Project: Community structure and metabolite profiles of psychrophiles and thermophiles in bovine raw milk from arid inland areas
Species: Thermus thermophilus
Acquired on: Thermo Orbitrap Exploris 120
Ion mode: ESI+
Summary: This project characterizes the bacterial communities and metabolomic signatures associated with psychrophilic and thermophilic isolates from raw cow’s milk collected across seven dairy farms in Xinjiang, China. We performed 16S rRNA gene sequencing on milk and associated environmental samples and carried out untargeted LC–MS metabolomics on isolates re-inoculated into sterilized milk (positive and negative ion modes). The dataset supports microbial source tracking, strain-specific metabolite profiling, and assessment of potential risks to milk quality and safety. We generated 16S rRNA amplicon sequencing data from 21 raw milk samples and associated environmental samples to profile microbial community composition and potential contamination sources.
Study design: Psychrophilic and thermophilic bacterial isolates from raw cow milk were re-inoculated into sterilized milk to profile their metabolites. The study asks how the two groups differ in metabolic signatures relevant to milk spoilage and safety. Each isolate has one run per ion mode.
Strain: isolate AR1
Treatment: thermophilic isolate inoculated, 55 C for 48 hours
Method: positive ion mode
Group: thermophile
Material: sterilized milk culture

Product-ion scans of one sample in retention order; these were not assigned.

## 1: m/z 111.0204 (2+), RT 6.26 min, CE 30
m/z 69.0700(25), 77.9988(42), 79.4979(32), 87.0041(92), 88.0043(53), 88.5032(100), 89.0016(12), 89.5068(60), 90.5070(17), 91.0059(48), 97.0095(12), 98.5121(71), 99.5123(74), 100.0113(90), 100.5099(20), 111.0204(70), 113.9638(33), 131.9745(13)

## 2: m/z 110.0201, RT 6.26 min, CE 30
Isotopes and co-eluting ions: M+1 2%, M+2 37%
m/z 42.0339(32), 69.0701(5), 77.9988(45), 86.0065(4), 87.0041(100), 88.0044(18), 89.0084(5), 97.0097(4), 98.0137(8), 99.0136(4), 110.0202(35)

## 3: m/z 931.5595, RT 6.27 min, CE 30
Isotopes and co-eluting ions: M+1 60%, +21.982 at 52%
m/z 517.2241(7), 561.2144(9), 565.2454(100), 566.2519(86), 567.2570(15), 575.2302(6), 593.2399(26), 594.2439(8), 620.2273(4), 621.2350(19), 622.2416(5), 625.2633(8), 635.2519(8), 653.2614(18), 654.2647(5)

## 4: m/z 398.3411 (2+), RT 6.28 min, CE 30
m/z 86.0968(7), 109.1017(5), 123.1163(4), 125.0005(4), 147.1169(4), 149.1318(4), 184.0737(100), 185.0766(7), 264.2691(61), 265.2738(6)

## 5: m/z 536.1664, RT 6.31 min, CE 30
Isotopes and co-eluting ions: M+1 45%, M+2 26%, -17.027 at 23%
m/z 73.0470(12), 91.0578(9), 114.0738(5), 149.0446(24), 167.0560(28), 223.0641(6), 239.0944(8), 281.0502(22), 282.2795(11), 299.0621(100), 300.0636(10), 341.0219(5), 344.9767(23), 345.9740(5), 359.0298(13), 367.9905(6), 415.0391(12), 416.0378(6)

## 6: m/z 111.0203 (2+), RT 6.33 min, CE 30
m/z 77.9988(38), 79.4979(20), 87.0042(100), 88.0044(36), 88.5033(56), 89.5068(79), 90.5070(13), 91.0059(31), 98.5122(90), 99.0134(11), 99.5124(53), 100.0113(55), 100.5100(13), 111.0204(60), 113.9639(33), 131.5338(9), 131.9744(16), 154.9905(18)

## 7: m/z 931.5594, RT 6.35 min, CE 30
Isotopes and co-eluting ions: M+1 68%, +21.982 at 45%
m/z 517.2233(8), 561.2132(8), 565.2455(100), 566.2518(83), 567.2557(14), 575.2290(5), 593.2405(25), 594.2446(8), 620.2265(4), 621.2350(19), 622.2396(5), 625.2669(6), 635.2498(8), 653.2609(18), 654.2635(5)

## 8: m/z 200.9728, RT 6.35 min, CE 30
m/z 57.0700(79), 88.0756(100), 102.0914(77), 170.8463(47)

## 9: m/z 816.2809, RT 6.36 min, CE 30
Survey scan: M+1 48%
m/z 91.0544(43), 184.0736(72), 185.0769(6), 291.0655(18), 308.0686(4), 309.0763(100), 310.0795(11), 321.0764(11), 399.1238(12)

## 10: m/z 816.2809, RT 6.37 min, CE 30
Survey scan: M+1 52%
m/z 91.0544(49), 92.0578(5), 184.0737(31), 215.0343(4), 291.0656(18), 292.0690(5), 308.0685(4), 309.0763(100), 310.0797(34), 321.0766(11), 322.0797(4), 399.1231(11), 400.1273(5)

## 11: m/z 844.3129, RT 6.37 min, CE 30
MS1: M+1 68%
m/z 112.9538(11), 138.8958(12), 153.8349(10), 173.1348(11), 184.0736(100), 309.0765(30), 619.5336(16)

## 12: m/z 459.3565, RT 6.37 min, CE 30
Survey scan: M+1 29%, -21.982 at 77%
m/z 51.0408(4), 119.0860(1), 195.9020(1), 277.1724(1), 353.0839(1), 459.3567(100)

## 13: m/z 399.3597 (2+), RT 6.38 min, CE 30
m/z 184.0735(17), 264.2689(10), 296.2956(100), 297.2989(14)

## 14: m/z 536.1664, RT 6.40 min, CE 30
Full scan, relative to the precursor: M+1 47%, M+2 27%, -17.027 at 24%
m/z 73.0471(15), 81.0699(5), 91.0578(8), 114.0737(6), 149.0453(23), 167.0556(28), 221.0851(6), 223.0642(10), 239.0948(8), 281.0521(18), 282.2795(14), 299.0624(100), 300.0620(20), 341.0197(7), 344.9785(28), 359.0307(10), 415.0369(17), 416.0361(7)

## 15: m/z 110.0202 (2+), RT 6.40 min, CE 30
m/z 68.9934(4), 77.9988(38), 86.5057(7), 87.0041(83), 87.5055(4), 88.0043(7), 89.0084(5), 89.5068(71), 90.0084(5), 98.0138(7), 98.5121(70), 99.0136(5), 99.5123(11), 110.0202(100), 113.9638(27), 118.5279(4), 131.9744(12), 154.9904(14)

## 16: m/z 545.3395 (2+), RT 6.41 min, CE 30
m/z 117.5951(4), 121.1018(9), 131.0865(6), 135.1167(6), 145.1014(6), 331.1374(6), 332.1559(12), 333.1518(100), 334.1564(17), 528.4835(6)

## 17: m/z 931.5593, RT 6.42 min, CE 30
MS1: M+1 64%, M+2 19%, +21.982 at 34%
m/z 517.2238(9), 561.2139(9), 565.2455(100), 566.2519(86), 567.2560(14), 575.2299(5), 593.2405(29), 594.2440(8), 620.2280(5), 621.2351(20), 622.2382(6), 625.2654(7), 635.2509(9), 653.2614(18), 654.2676(5), 844.5496(5)

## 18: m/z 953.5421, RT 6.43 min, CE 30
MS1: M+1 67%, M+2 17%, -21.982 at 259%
m/z 515.2059(28), 529.2205(8), 571.2324(34), 572.2316(8), 581.2183(9), 584.2034(7), 587.2276(100), 588.2344(71), 589.2390(11), 597.2120(12), 601.2089(11), 615.2230(36), 616.2230(10), 625.2027(9), 643.2173(75), 644.2231(19), 675.2438(55), 676.2468(15)

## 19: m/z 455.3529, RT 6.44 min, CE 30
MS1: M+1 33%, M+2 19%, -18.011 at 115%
m/z 73.9323(70), 93.0726(73), 161.1325(84), 227.7872(69), 437.3393(100)

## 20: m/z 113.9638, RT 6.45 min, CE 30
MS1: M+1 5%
m/z 42.0340(74), 43.0180(37), 44.0497(100), 68.0496(27), 72.0811(77), 72.9272(30), 72.9373(82), 86.0714(31), 90.0009(79), 90.9485(26), 97.0655(35)

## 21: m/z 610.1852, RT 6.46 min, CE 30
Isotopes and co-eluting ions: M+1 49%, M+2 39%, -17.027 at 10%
m/z 73.0470(27), 91.0575(36), 114.0735(39), 149.0451(17), 167.0557(20), 221.0847(28), 239.0954(45), 281.0512(12), 285.0102(72), 286.0111(11), 299.0622(45), 344.9769(12), 355.0706(100), 356.0714(21), 418.9962(25), 440.2086(9), 441.2099(10), 497.2721(17)

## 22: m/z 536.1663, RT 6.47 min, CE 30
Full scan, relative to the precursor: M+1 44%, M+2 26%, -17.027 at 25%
m/z 73.0469(17), 91.0576(8), 114.0736(5), 149.0453(33), 167.0557(27), 190.0720(5), 223.0657(6), 225.0444(5), 239.0957(9), 281.0514(23), 282.2789(19), 299.0620(100), 300.0624(15), 322.0812(5), 326.9677(5), 344.9779(24), 359.0308(15), 415.0375(14)

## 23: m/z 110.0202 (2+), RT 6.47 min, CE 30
m/z 77.9988(44), 86.5057(6), 87.0041(100), 87.5054(5), 88.0043(6), 89.5068(71), 90.0084(5), 98.0139(5), 98.5122(72), 99.0134(5), 99.5124(7), 110.0202(79), 113.9638(28), 131.9744(13), 154.9905(11)

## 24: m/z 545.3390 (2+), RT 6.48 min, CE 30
m/z 119.0852(4), 121.1017(11), 135.1175(5), 145.1022(5), 331.1394(9), 332.1547(11), 333.1523(100), 334.1543(20), 375.1656(6), 407.1885(5), 528.4814(4)

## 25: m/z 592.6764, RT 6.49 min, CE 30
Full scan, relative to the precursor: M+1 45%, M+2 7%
m/z 65.9659(1), 81.0700(1), 86.0469(1), 89.0597(1), 206.1042(1), 285.0086(1), 310.3119(1), 467.0421(1), 516.2511(1), 532.2426(1), 560.2378(1), 592.6763(100)

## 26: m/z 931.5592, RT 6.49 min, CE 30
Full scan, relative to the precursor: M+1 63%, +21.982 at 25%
m/z 517.2243(8), 561.2152(9), 565.2457(100), 566.2520(85), 567.2565(15), 575.2301(6), 593.2405(29), 594.2449(8), 620.2291(5), 621.2351(21), 622.2392(6), 625.2675(7), 635.2512(9), 653.2617(19), 654.2649(5)

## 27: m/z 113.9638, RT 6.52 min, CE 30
m/z 44.0497(100), 72.0810(45), 72.9374(49), 90.0011(47), 102.0105(25), 113.9634(29)

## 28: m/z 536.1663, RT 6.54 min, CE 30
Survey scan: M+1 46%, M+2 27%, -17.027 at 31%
m/z 73.0470(14), 91.0575(13), 114.0735(6), 149.0450(30), 167.0554(30), 221.0852(5), 223.0642(7), 239.0959(7), 281.0522(23), 282.2802(20), 299.0622(100), 300.0232(5), 300.0611(20), 322.0785(7), 344.9768(26), 345.9786(5), 359.0303(13), 415.0385(12)

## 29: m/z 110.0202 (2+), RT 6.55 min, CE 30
m/z 77.9989(50), 86.5057(5), 87.0042(100), 87.5054(6), 88.0043(4), 89.5069(65), 90.0081(5), 98.5122(69), 99.0134(6), 99.5123(6), 110.0202(59), 113.9639(30), 131.9745(13), 154.9906(9)

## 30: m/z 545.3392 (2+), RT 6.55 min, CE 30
m/z 121.1014(10), 135.1173(7), 331.1405(9), 332.1574(10), 333.1522(100), 334.1559(22), 335.2595(5), 375.1609(5), 489.1630(9), 517.1542(10), 528.1523(5)
